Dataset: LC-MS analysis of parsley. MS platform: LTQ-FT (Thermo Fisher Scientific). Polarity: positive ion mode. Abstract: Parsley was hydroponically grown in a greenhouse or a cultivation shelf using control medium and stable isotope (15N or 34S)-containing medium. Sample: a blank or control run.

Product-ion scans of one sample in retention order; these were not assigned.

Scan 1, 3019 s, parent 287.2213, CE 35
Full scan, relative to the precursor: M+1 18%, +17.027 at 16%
[110.978, 72]; [112.850, 40]; [146.187, 28]; [149.163, 70]; [156.176, 31]; [163.078, 83]; [175.013, 264]; [185.190, 28]; [187.004, 94]; [188.980, 40]; [193.063, 36]; [201.257, 29]; [208.955, 35]; [211.186, 52]; [212.050, 45]; [213.052, 46]; [224.938, 158]; [227.069, 54]; [228.937, 137]; [241.101, 32]; [242.868, 49]; [245.781, 79]; [251.052, 34]; [255.316, 35]; [266.311, 35]; [269.133, 999]; [270.052, 162]; [277.957, 102]

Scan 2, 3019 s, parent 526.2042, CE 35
[184.053, 360]; [284.304, 283]; [308.330, 139]; [379.254, 437]; [383.177, 418]; [384.003, 139]; [394.157, 271]; [447.930, 345]; [453.015, 168]; [466.104, 183]; [471.724, 478]; [480.026, 588]; [483.058, 239]; [484.324, 271]; [508.874, 999]; [523.725, 403]

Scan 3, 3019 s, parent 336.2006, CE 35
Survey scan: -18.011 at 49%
[99.085, 71]; [101.010, 154]; [113.101, 61]; [121.118, 58]; [123.045, 592]; [139.029, 86]; [141.052, 54]; [168.972, 279]; [172.986, 80]; [209.959, 98]; [224.083, 58]; [247.110, 69]; [251.025, 391]; [258.946, 106]; [261.053, 61]; [261.790, 63]; [276.188, 205]; [277.073, 49]; [282.263, 53]; [282.982, 54]; [286.211, 50]; [291.181, 119]; [295.335, 113]; [301.054, 197]; [316.372, 59]; [318.340, 999]; [319.053, 362]; [327.013, 60]

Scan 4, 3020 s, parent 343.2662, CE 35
[109.026, 24]; [255.212, 31]; [269.272, 25]; [296.881, 22]; [307.155, 34]; [325.224, 999]

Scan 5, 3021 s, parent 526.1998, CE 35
[330.353, 350]; [343.331, 324]; [371.802, 222]; [392.246, 345]; [413.999, 208]; [415.113, 179]; [428.255, 640]; [437.354, 999]; [463.496, 252]; [468.373, 539]; [480.161, 411]; [482.351, 223]; [484.906, 136]; [490.154, 170]; [503.738, 447]; [507.591, 857]; [509.255, 370]

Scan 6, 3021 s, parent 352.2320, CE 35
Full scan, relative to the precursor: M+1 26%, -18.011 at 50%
[101.028, 38]; [110.884, 44]; [113.007, 161]; [115.071, 30]; [123.053, 180]; [139.152, 26]; [141.134, 31]; [148.875, 34]; [182.087, 25]; [207.975, 34]; [223.217, 37]; [230.820, 50]; [255.029, 83]; [257.842, 26]; [288.774, 260]; [294.334, 65]; [299.251, 30]; [307.970, 35]; [311.285, 28]; [317.058, 23]; [324.112, 20]; [334.203, 999]; [335.272, 140]; [337.291, 29]

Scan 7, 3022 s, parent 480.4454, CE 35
[164.828, 82]; [166.957, 384]; [174.862, 163]; [178.940, 344]; [193.245, 122]; [204.088, 122]; [217.095, 197]; [227.232, 90]; [278.100, 298]; [286.740, 280]; [303.211, 110]; [349.247, 638]; [363.292, 536]; [370.652, 111]; [376.369, 314]; [415.937, 205]; [417.118, 324]; [435.360, 506]; [436.397, 184]; [444.152, 602]; [461.970, 999]; [462.684, 584]; [463.364, 595]; [465.147, 165]; [468.542, 600]

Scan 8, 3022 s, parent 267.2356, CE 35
[80.985, 48]; [82.880, 53]; [94.967, 170]; [109.094, 210]; [111.021, 111]; [121.163, 78]; [123.114, 259]; [125.052, 85]; [133.162, 48]; [148.970, 112]; [151.058, 127]; [153.018, 76]; [155.039, 110]; [161.104, 110]; [169.105, 202]; [178.997, 150]; [183.134, 107]; [193.110, 167]; [209.090, 327]; [220.939, 163]; [222.960, 65]; [231.109, 228]; [234.911, 331]; [239.105, 186]; [249.179, 999]; [250.204, 240]; [251.096, 308]; [252.029, 88]

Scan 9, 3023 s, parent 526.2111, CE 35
[183.140, 94]; [225.247, 56]; [392.198, 74]; [440.902, 166]; [467.252, 94]; [468.343, 81]; [483.037, 120]; [485.033, 233]; [498.280, 153]; [508.113, 999]

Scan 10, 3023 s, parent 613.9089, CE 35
[357.128, 159]; [511.148, 149]; [518.089, 111]; [556.313, 113]; [558.188, 207]; [561.875, 189]; [564.721, 140]; [568.105, 999]; [583.840, 140]; [593.453, 392]; [595.546, 111]; [596.189, 226]

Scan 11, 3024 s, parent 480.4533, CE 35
[160.021, 149]; [169.140, 483]; [198.083, 251]; [215.121, 250]; [218.139, 80]; [222.140, 166]; [261.984, 106]; [285.740, 149]; [305.210, 96]; [327.327, 132]; [339.169, 148]; [349.652, 261]; [405.763, 115]; [418.447, 226]; [419.403, 98]; [420.367, 560]; [427.103, 269]; [439.170, 183]; [445.306, 439]; [460.377, 192]; [462.051, 999]; [462.930, 612]

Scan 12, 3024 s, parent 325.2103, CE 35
[213.060, 35]; [267.295, 33]; [268.101, 408]; [269.180, 999]; [278.871, 62]; [307.076, 100]

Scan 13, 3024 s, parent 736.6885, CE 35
[271.055, 312]; [418.132, 461]; [521.909, 373]; [648.671, 615]; [650.190, 790]; [657.053, 999]; [662.168, 826]; [700.343, 889]

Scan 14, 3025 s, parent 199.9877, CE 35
[97.015, 20]; [98.005, 20]; [158.828, 999]; [182.138, 25]

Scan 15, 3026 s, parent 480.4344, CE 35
[176.069, 444]; [208.935, 299]; [233.090, 508]; [257.058, 380]; [280.802, 392]; [293.281, 615]; [294.896, 263]; [303.317, 520]; [334.212, 314]; [336.753, 526]; [349.426, 550]; [361.371, 505]; [387.015, 331]; [391.482, 467]; [403.167, 266]; [406.705, 278]; [409.036, 262]; [416.941, 831]; [421.318, 789]; [423.309, 266]; [427.261, 837]; [433.938, 999]; [434.983, 571]; [439.194, 439]; [443.655, 734]; [447.461, 346]; [462.114, 758]; [463.150, 863]

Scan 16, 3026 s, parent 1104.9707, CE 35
[1050.895, 714]; [1086.567, 999]

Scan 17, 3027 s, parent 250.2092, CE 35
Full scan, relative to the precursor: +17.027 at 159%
[115.064, 122]; [116.129, 116]; [116.945, 36]; [118.106, 50]; [136.157, 65]; [161.951, 21]; [173.047, 129]; [174.013, 591]; [180.185, 45]; [188.103, 24]; [194.184, 37]; [204.131, 172]; [207.025, 21]; [207.908, 26]; [208.961, 999]; [215.079, 84]; [226.784, 165]; [232.178, 374]; [233.088, 119]; [233.969, 124]; [234.880, 51]

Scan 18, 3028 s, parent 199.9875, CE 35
[82.977, 25]; [95.888, 26]; [97.037, 21]; [98.070, 20]; [112.063, 20]; [158.876, 999]; [181.041, 24]; [182.111, 28]

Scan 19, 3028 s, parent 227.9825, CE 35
[109.109, 37]; [169.066, 74]; [174.847, 23]; [186.856, 999]; [204.804, 27]; [209.070, 79]; [210.071, 119]; [211.103, 50]

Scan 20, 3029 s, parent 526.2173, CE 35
[309.051, 132]; [311.981, 205]; [340.354, 215]; [436.290, 67]; [445.055, 112]; [466.445, 73]; [467.300, 287]; [469.391, 86]; [477.147, 99]; [482.585, 999]; [486.893, 248]; [488.996, 120]; [507.108, 328]; [508.325, 423]

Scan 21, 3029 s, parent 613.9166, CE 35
[267.075, 691]; [337.337, 778]; [341.368, 508]; [345.411, 257]; [358.065, 512]; [425.141, 356]; [428.980, 311]; [509.424, 999]; [555.477, 599]; [572.260, 440]; [577.690, 662]; [595.420, 763]; [596.452, 798]; [606.106, 775]

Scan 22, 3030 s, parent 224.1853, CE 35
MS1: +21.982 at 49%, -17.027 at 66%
[178.121, 39]; [182.833, 870]; [200.842, 31]; [207.028, 999]; [207.975, 127]

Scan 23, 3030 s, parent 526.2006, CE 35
[198.007, 390]; [297.892, 196]; [312.199, 433]; [325.135, 385]; [327.292, 352]; [376.992, 229]; [410.072, 743]; [414.377, 433]; [437.467, 260]; [456.216, 148]; [458.450, 165]; [463.910, 261]; [466.090, 902]; [467.111, 435]; [479.551, 999]; [482.273, 402]; [483.338, 489]; [485.318, 197]; [487.759, 357]; [506.764, 354]; [508.104, 441]

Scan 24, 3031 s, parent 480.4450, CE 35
[185.955, 157]; [207.084, 107]; [213.055, 295]; [265.297, 147]; [281.901, 176]; [293.354, 133]; [297.275, 167]; [305.306, 391]; [307.252, 122]; [309.137, 148]; [322.031, 133]; [333.270, 114]; [336.311, 318]; [346.407, 441]; [379.809, 171]; [390.185, 131]; [399.215, 298]; [417.320, 306]; [420.277, 305]; [421.448, 89]; [427.007, 167]; [434.464, 262]; [438.847, 244]; [445.169, 226]; [462.062, 999]; [463.328, 454]; [469.467, 669]; [471.349, 133]

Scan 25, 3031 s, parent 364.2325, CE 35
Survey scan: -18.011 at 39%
[107.047, 123]; [115.070, 82]; [123.067, 174]; [127.038, 54]; [138.885, 242]; [163.132, 54]; [167.218, 47]; [168.101, 46]; [168.933, 423]; [174.869, 64]; [180.977, 88]; [183.066, 111]; [203.049, 53]; [214.995, 47]; [223.227, 105]; [240.951, 248]; [251.289, 112]; [258.314, 51]; [290.142, 65]; [300.959, 561]; [318.921, 349]; [323.277, 53]; [329.241, 104]; [333.186, 152]; [336.131, 121]; [340.788, 78]; [346.258, 999]; [347.144, 626]

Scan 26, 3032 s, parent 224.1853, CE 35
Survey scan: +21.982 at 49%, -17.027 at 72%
[165.031, 23]; [180.042, 30]; [182.904, 854]; [206.999, 999]; [208.027, 133]

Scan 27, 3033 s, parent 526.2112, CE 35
[198.168, 177]; [313.374, 310]; [355.073, 596]; [409.036, 140]; [437.248, 494]; [445.129, 536]; [481.901, 328]; [484.399, 283]; [490.039, 360]; [490.951, 115]; [508.133, 999]; [512.023, 315]

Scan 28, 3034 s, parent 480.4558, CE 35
[140.938, 181]; [154.930, 181]; [159.204, 135]; [169.106, 153]; [245.309, 249]; [249.141, 247]; [288.325, 175]; [366.951, 257]; [369.294, 237]; [377.696, 568]; [380.260, 155]; [384.078, 135]; [392.001, 382]; [405.396, 539]; [407.165, 164]; [422.169, 405]; [426.868, 535]; [431.146, 678]; [433.769, 999]; [436.228, 164]; [437.122, 151]; [439.068, 408]; [444.100, 639]; [445.181, 116]; [448.843, 174]; [462.239, 204]; [463.006, 346]; [463.889, 230]

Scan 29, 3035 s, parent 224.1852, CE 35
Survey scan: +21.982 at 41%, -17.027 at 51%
[177.957, 32]; [182.839, 809]; [200.869, 59]; [207.011, 999]; [208.101, 192]

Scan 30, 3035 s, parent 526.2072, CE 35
[237.010, 265]; [305.183, 175]; [339.305, 255]; [349.177, 451]; [354.196, 209]; [414.172, 470]; [419.438, 373]; [428.142, 465]; [435.892, 285]; [437.274, 896]; [468.739, 428]; [470.366, 321]; [480.271, 247]; [484.305, 577]; [489.990, 789]; [507.898, 999]; [509.050, 890]
